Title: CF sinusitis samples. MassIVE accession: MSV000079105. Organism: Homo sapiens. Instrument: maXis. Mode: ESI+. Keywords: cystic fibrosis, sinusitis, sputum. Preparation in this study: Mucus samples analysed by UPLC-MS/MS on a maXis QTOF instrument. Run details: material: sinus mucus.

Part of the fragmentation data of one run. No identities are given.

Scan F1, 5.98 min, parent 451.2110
LARGE, above 50% of base peak: 235.1385 289.9214 312.8942 328.0672 333.2967 354.9207 368.9061 390.3553 394.8192 451.2072

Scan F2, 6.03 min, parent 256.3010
LARGE, above 50% of base peak: 136.9319 158.9307 213.9262 216.9339 230.9377 234.9479 251.9575 256.3024 | MEDIUM, 15-50%: 107.0914 185.9323

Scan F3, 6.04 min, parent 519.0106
LARGE, above 50% of base peak: 184.0718 385.3658 451.5012 498.4988 507.5083 515.2943 | MEDIUM, 15-50%: 273.7981 354.8586 421.8447 432.4732

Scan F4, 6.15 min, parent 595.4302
LARGE, above 50% of base peak: 298.2161 | MEDIUM, 15-50%: 124.0818 298.2900 434.8479 467.4556 491.1432 508.3067 520.7753 545.1151 573.1940

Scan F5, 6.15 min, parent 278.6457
LARGE, above 50% of base peak: 101.9481 152.9516 162.9394 185.0893 186.9051 199.0629 214.9229 227.0638 227.1004 235.0884

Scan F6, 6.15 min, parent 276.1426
LARGE, above 50% of base peak: 134.9415 158.9282 167.0406 180.9494 185.9296 204.9264 212.9356 223.9347 230.9541 234.9472

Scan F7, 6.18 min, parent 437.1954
LARGE, above 50% of base peak: 437.1942 | MEDIUM, 15-50%: 175.1066 297.8983 304.8809 311.8671 342.8104 357.1476 369.8661 377.0852 423.8500

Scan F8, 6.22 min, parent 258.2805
LARGE, above 50% of base peak: 198.9192 200.9272 218.9412 234.9416 236.9481 | MEDIUM, 15-50%: 124.9724 154.9482 201.9458 244.0067 254.9567

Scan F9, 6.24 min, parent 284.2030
LARGE, above 50% of base peak: 159.0685 172.0754 185.0859 | MEDIUM, 15-50%: 176.8994 184.0754 193.9465 228.1417 260.9231 268.3028 284.2020

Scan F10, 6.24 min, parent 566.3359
LARGE, above 50% of base peak: 133.0873 232.1360 326.2277 476.2182 566.3410 | MEDIUM, 15-50%: 166.0899 412.8311 422.7649 494.8551 564.3421

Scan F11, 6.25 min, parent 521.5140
LARGE, above 50% of base peak: 289.1459 450.9938 451.4900 452.0070 453.8724 454.8311 479.4637 486.2377 499.0032 507.4859

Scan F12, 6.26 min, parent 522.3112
LARGE, above 50% of base peak: 133.0873 522.3148 | MEDIUM, 15-50%: 104.1070 124.0818 331.8957 395.4883 413.2760 424.4689 449.8618 489.4906

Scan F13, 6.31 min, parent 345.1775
LARGE, above 50% of base peak: 185.0123 209.0873 227.0956 263.1190 | MEDIUM, 15-50%: 129.0571 185.0856 221.1080 245.1069 269.1032 332.0734

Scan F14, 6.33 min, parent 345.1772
LARGE, above 50% of base peak: 185.0133 227.0956 245.1060 | MEDIUM, 15-50%: 153.0309 166.0376 175.0645 185.0836 203.0981 209.0862 263.1161

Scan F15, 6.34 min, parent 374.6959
LARGE, above 50% of base peak: 129.0544 175.0587 185.0124 227.0966 245.1072 294.9022 299.1210 312.9144 355.2178 372.8987

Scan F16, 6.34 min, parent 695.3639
LARGE, above 50% of base peak: 525.2343 | MEDIUM, 15-50%: 147.0191 231.0457 233.1165 251.1210 287.1449 341.1542 403.2509 527.2298 695.3665

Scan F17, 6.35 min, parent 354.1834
LARGE, above 50% of base peak: 194.9177 205.0859 241.0746 245.0305 254.9453 276.8925 336.3283 | MEDIUM, 15-50%: 125.0592 187.0330 294.9173

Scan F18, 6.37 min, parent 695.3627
LARGE, above 50% of base peak: 525.2277 695.3595 | MEDIUM, 15-50%: 117.0159 285.9466 344.1936 359.1664 445.2935 499.2077 521.1932 568.8140

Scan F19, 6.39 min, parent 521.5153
LARGE, above 50% of base peak: 155.0160 184.0768 369.8393 450.5206 493.8550 498.4928 507.4903 | MEDIUM, 15-50%: 341.0733 354.1263 424.8298

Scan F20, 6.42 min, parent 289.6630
LARGE, above 50% of base peak: 167.0403 171.9527 184.0699 185.9052 227.0638 231.9117 247.9614 269.9260 | MEDIUM, 15-50%: 148.9438 201.0841

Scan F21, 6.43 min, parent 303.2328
LARGE, above 50% of base peak: 91.0587 105.0698 112.9919 124.9988 145.0997 172.9537 184.0724 196.0753 202.9057 221.9201

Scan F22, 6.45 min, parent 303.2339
LARGE, above 50% of base peak: 93.0695 104.1238 117.0699 131.0847 184.0732 205.1201 206.0361 219.0468 239.9080 244.9215

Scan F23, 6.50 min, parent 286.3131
LARGE, above 50% of base peak: 119.9556 133.9750 181.0180 198.9132 206.8797 226.9083 242.9167 244.9246 | MEDIUM, 15-50%: 196.9206 252.9432

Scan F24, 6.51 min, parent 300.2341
LARGE, above 50% of base peak: 300.2340 | MEDIUM, 15-50%: 159.0656 230.9305 | SMALL, below 15%: 172.0766 176.9100 186.0952 212.9174 250.8656 251.0327 289.8943

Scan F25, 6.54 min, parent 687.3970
LARGE, above 50% of base peak: 687.3979 | MEDIUM, 15-50%: 136.0632 214.9170 315.1031 395.2742 463.8352 499.2744 548.8294 559.2099 586.8203

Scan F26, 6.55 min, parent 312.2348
LARGE, above 50% of base peak: 159.0692 224.9146 312.2348 | MEDIUM, 15-50%: 117.9975 183.0695 188.9704 196.9346 198.0954 239.9326 270.9230

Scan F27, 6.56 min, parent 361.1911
LARGE, above 50% of base peak: 253.9199 302.8951 330.8853 | MEDIUM, 15-50%: 65.0015 212.9173 228.0725 254.8817 284.0148 290.8947 291.8664

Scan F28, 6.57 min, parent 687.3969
LARGE, above 50% of base peak: 687.4019 | MEDIUM, 15-50%: 315.1210 385.2486 395.2695 396.2876 418.0883 456.8154 487.8760 518.2758 528.2914

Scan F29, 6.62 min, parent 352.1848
LARGE, above 50% of base peak: 105.0683 191.0719 230.9368 250.9507 263.8914 294.9013 314.8863 316.0564 325.0426 338.3405

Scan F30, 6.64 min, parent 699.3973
LARGE, above 50% of base peak: 699.3976 | MEDIUM, 15-50%: 315.1064 503.2529 | SMALL, below 15%: 263.0515 264.9594 407.2796 504.2441 553.3354 554.3284 603.7225

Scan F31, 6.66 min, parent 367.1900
LARGE, above 50% of base peak: 161.1311 245.0336 253.1118 289.1459 289.9044 304.0405 314.1522 320.9650 329.8973 331.1456

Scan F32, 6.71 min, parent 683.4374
LARGE, above 50% of base peak: 683.4310 | MEDIUM, 15-50%: 262.2581 427.2287 482.1212 531.8654 549.3096 566.8080 596.7500 620.5721 659.0889

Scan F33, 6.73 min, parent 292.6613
LARGE, above 50% of base peak: 209.0862 227.0970 245.1098 | MEDIUM, 15-50%: 111.0201 185.0128 185.0871 203.0979 228.1003 246.1108 | SMALL, below 15%: 185.0490

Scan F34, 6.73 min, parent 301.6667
LARGE, above 50% of base peak: 140.9891 209.0870 227.0992 245.1086 287.1156 | MEDIUM, 15-50%: 225.0595 235.1110 269.7789 283.1166 290.8914

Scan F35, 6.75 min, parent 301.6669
LARGE, above 50% of base peak: 98.9740 111.0235 120.0275 209.0858 211.1177 221.1173 227.0938 245.1069 | MEDIUM, 15-50%: 261.9584 263.1163

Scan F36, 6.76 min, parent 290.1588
LARGE, above 50% of base peak: 209.0854 227.0974 245.1067 | MEDIUM, 15-50%: 185.0130 185.0857 203.0973 221.1109 227.0567 228.1028 | SMALL, below 15%: 135.1165

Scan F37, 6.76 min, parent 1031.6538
LARGE, above 50% of base peak: 527.3226 | MEDIUM, 15-50%: 528.3246 | SMALL, below 15%: 106.0538 524.3146 525.8039 526.3287 529.3264 791.1738 859.6115 959.3002

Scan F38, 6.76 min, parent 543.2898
LARGE, above 50% of base peak: 159.0009 245.0323 263.0492 331.1439 395.4861 | MEDIUM, 15-50%: 185.0135 217.9327 388.9096 398.3425 428.8304

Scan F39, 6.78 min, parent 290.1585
LARGE, above 50% of base peak: 209.0854 227.0951 245.1069 | MEDIUM, 15-50%: 124.9902 194.9538 203.1042 221.1067 259.0930 263.1176 283.1300

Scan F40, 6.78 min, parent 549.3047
LARGE, above 50% of base peak: 379.1739 | MEDIUM, 15-50%: 115.9612 120.0820 271.0159 293.1325 305.2632 341.3086 385.8426 453.7748 507.4993

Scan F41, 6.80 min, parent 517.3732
LARGE, above 50% of base peak: 517.3749 | SMALL, below 15%: 266.9067 374.8509 378.8961 402.8476 408.8456 436.8797 455.2302 488.8788 497.1333

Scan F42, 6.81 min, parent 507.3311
LARGE, above 50% of base peak: 507.3294 | MEDIUM, 15-50%: 135.1201 153.1307 154.1301 186.1196 300.8597 312.8836 334.8463 399.3521 469.8251

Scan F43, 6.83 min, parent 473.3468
LARGE, above 50% of base peak: 473.3473 | SMALL, below 15%: 202.0646 230.1118 242.9260 337.2140 372.8460 374.8123 389.2001 390.8509 424.1901

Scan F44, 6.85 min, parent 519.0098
LARGE, above 50% of base peak: 480.5144 517.3713 | MEDIUM, 15-50%: 193.0550 395.4823 397.2985 404.4790 424.4811 442.5176 451.4715 472.8235

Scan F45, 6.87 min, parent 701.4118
LARGE, above 50% of base peak: 701.4122 | SMALL, below 15%: 199.2090 315.1061 409.2239 409.2918 503.2538 531.2780 532.2831 535.4193 555.3473

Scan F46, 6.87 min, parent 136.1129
LARGE, above 50% of base peak: 121.0885 124.9733 | MEDIUM, 15-50%: 94.0628 115.9676 120.0829 124.0730 134.0971 | SMALL, below 15%: 97.9550

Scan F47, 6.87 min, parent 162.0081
LARGE, above 50% of base peak: 107.0749 120.9450 133.9830 134.0958 134.9426 148.1070 | MEDIUM, 15-50%: 97.9569 131.0631 135.1015 146.0856

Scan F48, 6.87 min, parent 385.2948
LARGE, above 50% of base peak: 385.2927 | MEDIUM, 15-50%: 107.0832 109.1006 135.1149 171.1482 187.0656 199.1675 206.9885 231.1298 354.8847

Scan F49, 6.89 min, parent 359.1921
LARGE, above 50% of base peak: 184.0456 185.0160 203.0242 203.0941 209.0828 213.1271 245.0294 245.1057 255.1257 273.1357

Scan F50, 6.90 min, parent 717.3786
LARGE, above 50% of base peak: 409.1828 537.2253 717.3771 | MEDIUM, 15-50%: 295.0643 315.1430 331.1467 373.1572 392.1768 519.2090 571.3073

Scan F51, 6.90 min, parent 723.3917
LARGE, above 50% of base peak: 525.2336 723.3936 | MEDIUM, 15-50%: 123.0067 370.1915 400.2115 413.1708 413.2690 472.1574 526.2327 553.2640

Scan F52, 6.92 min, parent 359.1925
LARGE, above 50% of base peak: 184.0479 185.0073 255.0956 255.1311 292.9065 303.3676 312.3628 320.9018 336.4068 339.3333

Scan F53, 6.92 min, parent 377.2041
LARGE, above 50% of base peak: 129.0538 147.0650 168.0552 185.0148 263.1138 294.9059 312.9163 317.1278 330.9287 375.2482

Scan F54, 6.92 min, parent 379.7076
LARGE, above 50% of base peak: 143.0739 173.0124 184.0518 255.1301 271.9111 273.1411 295.9059 314.9073 340.3606 | MEDIUM, 15-50%: 185.0865

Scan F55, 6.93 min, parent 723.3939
LARGE, above 50% of base peak: 419.1878 525.2245 635.6750 723.3875 | MEDIUM, 15-50%: 339.2417 423.1946 526.7098 617.3290 618.5509 659.3290

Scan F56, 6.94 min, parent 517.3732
LARGE, above 50% of base peak: 517.3755 | MEDIUM, 15-50%: 123.9422 276.9620 356.8994 380.0979 394.8507 423.8294 426.8524 436.8630 454.7929

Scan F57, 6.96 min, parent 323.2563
LARGE, above 50% of base peak: 172.0780 186.2223 237.8685 263.1451 | MEDIUM, 15-50%: 174.9381 184.0699 272.8867 290.8979 298.9262 303.8670

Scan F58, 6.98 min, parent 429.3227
LARGE, above 50% of base peak: 429.3225 | MEDIUM, 15-50%: 306.9032 311.2919 | SMALL, below 15%: 185.0541 310.9229 320.8580 326.9182 327.8941 359.9098 371.1877

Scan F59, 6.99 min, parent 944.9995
LARGE, above 50% of base peak: 635.1332 751.7421 776.7194 794.7268 812.6059 812.6854 818.6421 824.5863 844.6404 862.6601

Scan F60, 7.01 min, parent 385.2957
LARGE, above 50% of base peak: 385.2938 | MEDIUM, 15-50%: 115.0095 255.0660 280.9074 293.8758 299.9077 312.9223 313.9441 314.8722 362.8115
